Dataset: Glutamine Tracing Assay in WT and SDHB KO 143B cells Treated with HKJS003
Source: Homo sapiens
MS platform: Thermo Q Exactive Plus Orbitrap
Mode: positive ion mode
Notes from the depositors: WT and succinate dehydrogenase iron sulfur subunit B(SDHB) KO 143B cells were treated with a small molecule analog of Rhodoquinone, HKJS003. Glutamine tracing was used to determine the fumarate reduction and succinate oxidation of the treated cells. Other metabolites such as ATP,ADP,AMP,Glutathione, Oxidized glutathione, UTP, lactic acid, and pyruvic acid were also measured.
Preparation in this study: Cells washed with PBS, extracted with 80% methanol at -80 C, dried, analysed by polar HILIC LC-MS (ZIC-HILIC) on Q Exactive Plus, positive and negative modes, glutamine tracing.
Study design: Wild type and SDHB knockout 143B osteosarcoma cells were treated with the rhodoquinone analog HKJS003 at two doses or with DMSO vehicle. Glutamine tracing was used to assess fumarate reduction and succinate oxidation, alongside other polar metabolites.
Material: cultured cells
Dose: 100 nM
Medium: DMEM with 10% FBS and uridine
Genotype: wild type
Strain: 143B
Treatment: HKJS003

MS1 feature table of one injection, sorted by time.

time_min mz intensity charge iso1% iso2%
8.85 144.066 5.0e5 - - -
8.85 156.042 3.8e5 - - -
8.85 561.196 3.3e5 - - -
8.85 345.106 1.8e5 - - -
8.88 480.652 2.3e5 - - -
8.88 99.092 1.4e5 - - -
8.90 592.162 4.3e5 - - -
8.90 578.228 3.6e5 - - -
8.90 469.657 2.7e5 - - -
8.90 304.187 2.5e5 - - -
8.90 405.095 2.1e5 - - -
8.90 367.088 1.9e5 - - -
8.90 87.100 1.8e5 - - -
8.90 265.080 1.6e5 - - -
8.90 367.184 1.5e5 - - -
8.93 184.109 4.7e5 - - -
8.93 652.728 1.9e5 - - -
8.95 120.102 1.2e5 - - -
8.95 71.073 1.1e5 - - -
8.97 184.039 3.4e5 - - -
8.97 286.591 2.8e5 - - -
8.97 449.089 1.2e5 - - -
8.97 121.088 9.6e4 - - -
9.02 184.101 3.1e5 - - -
9.02 417.091 1.7e5 - - -
9.02 166.065 1.2e5 - - -
9.02 143.154 1.1e5 - - -
9.02 578.176 1.1e5 - - -
9.02 79.042 1.0e5 - - -
9.02 87.094 9.7e4 - - -
9.04 107.061 6.0e4 - - -
9.04 150.059 5.6e4 - - -
9.07 791.156 3.9e5 1 47 -
9.07 139.052 2.9e5 - - -
9.07 97.042 9.5e4 - - -
9.07 170.058 9.2e4 - - -
9.07 455.076 9.2e4 - - -
9.07 107.079 8.2e4 - - -
9.07 91.053 7.2e4 - - -
9.07 391.285 6.2e4 - - -
9.09 157.134 3.3e5 - - -
9.09 290.021 1.7e5 - - -
9.09 588.076 1.1e5 - - -
9.09 195.017 9.5e4 - - -
9.09 431.028 9.3e4 - - -
9.09 606.145 8.9e4 - - -
9.09 156.150 8.0e4 - - -
9.09 222.116 6.5e4 - - -
9.09 176.093 5.3e4 - - -
9.12 423.079 4.4e5 - - -
9.12 155.129 3.9e5 - - -
9.12 216.014 2.4e5 - - -
9.12 97.029 1.8e5 - - -
9.12 192.033 1.5e5 - - -
9.12 289.977 1.3e5 - - -
9.12 194.033 1.1e5 - - -
9.12 445.062 5.2e4 - - -
9.12 168.138 5.0e4 - - -
9.12 89.068 5.0e4 - - -
9.12 118.090 4.8e4 - - -
9.12 236.165 4.1e4 - - -
9.14 625.116 4.4e5 1 46 17
9.14 168.066 3.3e5 - - -
9.14 819.124 2.4e5 1 50 -
9.14 234.025 2.3e5 - - -
9.14 251.127 2.3e5 - - -
9.14 616.046 2.1e5 - - -
9.14 213.040 2.0e5 - - -
9.14 316.056 1.2e5 - - -
9.14 387.153 1.1e5 - - -
9.14 628.120 9.3e4 - - -
9.14 656.150 8.5e4 - - -
9.14 325.043 8.4e4 - - -
9.14 105.045 7.8e4 - - -
9.14 490.112 6.2e4 - - -
9.16 250.130 3.2e5 - - -
9.16 189.080 3.0e5 - - -
9.16 126.055 2.1e5 - - -
9.16 169.063 1.5e5 - - -
9.16 423.131 7.2e4 - - -
9.16 809.012 7.1e4 - - -
9.16 757.089 6.8e4 - - -
9.16 615.155 6.7e4 - - -
9.16 171.070 6.3e4 - - -
9.16 253.024 4.8e4 - - -
9.19 653.147 3.5e5 1 49 19
9.19 141.059 3.3e5 - - -
9.19 145.063 3.0e5 - - -
9.19 70.066 2.2e5 - - -
9.19 325.056 2.0e5 - - -
9.19 616.153 1.4e5 1 40 -
9.19 98.061 1.2e5 - - -
9.19 255.147 9.4e4 - - -
9.19 127.039 9.1e4 - - -
9.19 112.051 8.6e4 - - -
9.19 794.158 8.1e4 - - -
9.19 82.014 6.0e4 - - -
9.19 246.110 5.7e4 - - -
9.19 99.058 5.5e4 - - -
9.19 105.063 4.6e4 - - -
9.19 257.141 4.4e4 - - -
9.19 414.038 3.7e4 - - -
9.19 214.099 3.7e4 - - -
9.21 96.045 3.6e5 - - -
9.21 184.048 1.4e5 - - -
9.21 256.144 1.3e5 - - -
9.21 406.013 1.1e5 - - -
9.21 127.052 9.1e4 - - -
9.21 324.060 8.6e4 - - -
9.21 109.029 7.9e4 - - -
9.21 91.055 7.4e4 - - -
9.21 450.068 5.7e4 - - -
9.21 166.123 5.1e4 - - -
9.24 630.072 3.8e5 1 44 -
9.24 289.144 2.0e5 - - -
9.24 260.053 1.5e5 - - -
9.24 113.048 1.0e5 - - -
9.24 633.075 8.6e4 - - -
9.24 283.130 8.5e4 - - -
9.24 426.991 7.3e4 - - -
9.24 82.066 6.1e4 - - -
9.24 316.101 5.7e4 - - -
9.24 182.081 4.7e4 - - -
9.26 279.686 1.3e5 - - -
9.26 261.079 7.7e4 - - -
9.26 165.071 3.6e4 - - -
9.26 145.097 3.6e4 - - -
9.28 288.147 2.8e5 - - -
9.28 340.028 9.7e4 - - -
9.28 115.070 9.6e4 - - -
9.28 376.054 8.7e4 - - -
9.28 190.108 7.6e4 - - -
9.28 180.102 4.8e4 - - -
9.28 156.092 4.3e4 - - -
9.28 72.045 3.9e4 - - -
9.31 146.165 4.4e5 - - -
9.31 214.969 9.6e4 - - -
9.31 652.054 6.9e4 - - -
9.31 276.119 6.6e4 - - -
9.31 191.067 6.6e4 - - -
9.31 232.170 5.3e4 - - -
9.31 270.136 5.2e4 - - -
9.31 110.097 3.2e4 - - -
9.33 241.031 2.5e5 - - -
9.33 262.104 6.5e4 - - -
9.33 561.198 6.3e4 - - -
9.33 232.095 5.9e4 - - -
9.33 237.112 3.9e4 - - -
9.33 202.144 3.1e4 - - -
9.33 132.166 2.6e4 - - -
9.36 399.145 5.1e5 - - -
9.36 231.098 2.8e5 - - -
9.36 196.010 2.0e5 - - -
9.36 281.153 1.2e5 - - -
9.36 436.075 8.5e4 - - -
9.36 165.068 7.5e4 - - -
9.38 259.129 1.6e5 - - -
9.38 280.150 1.5e5 - - -
9.38 284.033 9.9e4 - - -
9.38 321.104 9.5e4 - - -
9.38 389.121 9.0e4 - - -
9.38 256.068 7.2e4 - - -
9.38 278.136 6.3e4 - - -
9.38 192.088 5.9e4 - - -
9.38 326.120 4.3e4 - - -
9.38 518.156 4.0e4 - - -
9.38 263.013 3.6e4 - - -
9.38 163.076 3.3e4 - - -
9.38 213.124 3.3e4 - - -
9.40 304.138 4.2e5 - - -
9.40 234.077 3.0e5 - - -
9.40 335.090 2.7e5 - - -
9.40 222.029 1.8e5 - - -
9.40 284.172 1.7e5 - - -
9.40 283.153 1.6e5 - - -
9.40 112.113 1.4e5 - - -
9.40 250.051 1.3e5 - - -
9.40 312.178 1.3e5 - - -
9.40 315.095 1.2e5 - - -
9.40 482.189 1.1e5 - - -
9.40 347.168 1.1e5 - - -
9.40 320.112 8.6e4 - - -
9.40 157.074 7.5e4 - - -
9.40 235.093 7.4e4 - - -
9.40 158.986 7.4e4 - - -
9.40 401.139 7.3e4 - - -
9.40 351.064 6.4e4 - - -
9.40 400.142 6.2e4 - - -
9.40 157.097 4.7e4 - - -
9.40 93.045 3.9e4 - - -
9.40 107.071 3.2e4 - - -
9.43 204.135 4.1e5 - - -
9.43 225.173 3.0e5 - - -
9.43 275.172 2.2e5 - - -
9.43 129.139 2.0e5 - - -
9.43 336.087 1.6e5 - - -
9.43 303.178 1.6e5 - - -
9.43 74.095 1.2e5 - - -
9.43 203.223 1.0e5 - - -
9.43 111.075 9.8e4 - - -
